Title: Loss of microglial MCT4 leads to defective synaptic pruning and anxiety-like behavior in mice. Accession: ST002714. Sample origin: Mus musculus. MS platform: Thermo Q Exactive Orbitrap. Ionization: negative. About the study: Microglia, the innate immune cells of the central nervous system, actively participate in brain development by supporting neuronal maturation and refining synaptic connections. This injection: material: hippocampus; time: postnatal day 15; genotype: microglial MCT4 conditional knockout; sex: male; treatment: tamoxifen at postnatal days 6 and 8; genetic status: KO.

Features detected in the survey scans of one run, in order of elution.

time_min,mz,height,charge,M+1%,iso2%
0.61,247.970,6.1e4,-,-,-
0.61,281.969,2.3e4,-,-,-
0.61,233.955,2.0e4,-,-,-
0.61,145.049,1.8e4,-,-,-
0.61,232.997,1.5e4,-,-,-
0.61,136.931,1.5e4,-,-,-
0.62,137.034,8.1e4,-,-,-
0.62,347.103,3.5e4,-,-,-
0.62,84.989,2.9e4,-,-,-
0.62,202.002,2.8e4,-,-,-
0.62,229.998,2.6e4,-,-,-
0.62,369.021,2.3e4,-,-,-
0.62,249.966,2.2e4,-,-,-
0.62,201.025,2.2e4,-,-,-
0.62,76.968,2.0e4,-,-,-
0.62,150.947,1.6e4,-,-,-
0.62,139.050,1.4e4,-,-,-
0.62,99.924,1.1e4,-,-,-
0.63,235.973,9.0e4,-,-,-
0.63,115.039,8.1e4,-,-,-
0.63,132.980,7.2e4,-,-,-
0.63,234.975,7.1e4,-,-,-
0.63,537.050,4.8e4,-,-,-
0.63,177.967,3.8e4,-,-,-
0.63,254.958,2.4e4,-,-,-
0.63,266.088,6.8e4,-,-,-
0.63,155.045,4.0e4,-,-,-
0.64,284.098,8.8e4,-,-,-
0.64,217.029,7.3e4,-,-,-
0.64,433.037,4.9e4,-,-,-
0.64,112.986,4.9e4,-,-,-
0.64,429.956,4.1e4,-,-,-
0.64,141.018,3.8e4,-,-,-
0.64,307.114,3.3e4,-,-,-
0.64,521.033,9.9e4,-,-,-
0.64,282.119,9.0e4,-,-,-
0.64,81.951,8.6e4,-,-,-
0.64,128.006,7.3e4,-,-,-
0.64,250.020,5.8e4,-,-,-
0.64,177.039,5.0e4,-,-,-
0.64,254.088,4.4e4,-,-,-
0.64,80.964,3.5e4,-,-,-
0.64,271.060,3.0e4,-,-,-
0.64,396.018,3.0e4,-,-,-
0.64,101.070,2.8e4,-,-,-
0.64,73.015,1.8e4,-,-,-
0.65,87.044,9.7e4,-,-,-
0.65,108.011,9.4e4,-,-,-
0.65,381.110,8.9e4,-,-,-
0.65,113.034,7.9e4,-,-,-
0.65,316.116,7.8e4,-,-,-
0.65,268.103,6.2e4,-,-,-
0.65,121.990,5.3e4,-,-,-
0.65,291.131,5.2e4,-,-,-
0.65,93.971,5.1e4,-,-,-
0.65,299.103,4.4e4,-,-,-
0.65,430.954,3.6e4,-,-,-
0.65,84.044,3.4e4,-,-,-
0.65,334.125,3.1e4,-,-,-
0.65,105.044,1.8e4,-,-,-
0.66,285.112,1.0e5,-,-,-
0.66,146.081,8.6e4,-,-,-
0.66,220.118,8.4e4,-,-,-
0.66,410.127,8.2e4,-,-,-
0.66,318.028,5.0e4,-,-,-
0.66,206.102,4.9e4,-,-,-
0.66,306.086,3.6e4,-,-,-
0.66,302.100,2.0e4,-,-,-
0.66,291.167,7.5e4,-,-,-
0.66,898.314,7.2e4,-,-,-
0.66,892.259,7.0e4,-,-,-
0.66,466.123,5.0e4,-,-,-
0.66,97.027,4.4e4,-,-,-
0.66,609.137,3.6e4,-,-,-
0.66,120.011,3.0e4,-,-,-
0.66,116.045,2.5e4,-,-,-
0.66,387.164,2.1e4,-,-,-
0.67,166.028,9.0e4,-,-,-
0.67,484.123,7.9e4,-,-,-
0.67,669.339,7.1e4,-,-,-
0.67,149.044,6.8e4,-,-,-
0.67,359.108,5.8e4,-,-,-
0.67,201.112,5.3e4,-,-,-
0.67,424.093,4.8e4,-,-,-
0.67,288.051,4.2e4,-,-,-
0.67,621.246,3.3e4,-,-,-
0.67,166.038,3.1e4,-,-,-
0.67,235.104,2.9e4,-,-,-
0.67,355.002,2.9e4,-,-,-
0.67,341.108,2.7e4,-,-,-
0.67,490.177,2.6e4,-,-,-
0.67,746.260,2.3e4,-,-,-
0.67,171.076,2.1e4,-,-,-
0.67,165.033,1.8e4,-,-,-
0.67,97.003,1.4e4,-,-,-
0.67,229.987,1.3e4,-,-,-
0.67,161.893,2.5e4,-,-,-
0.67,402.150,2.3e4,-,-,-
0.67,430.148,2.1e4,-,-,-
0.67,195.050,1.3e4,-,-,-
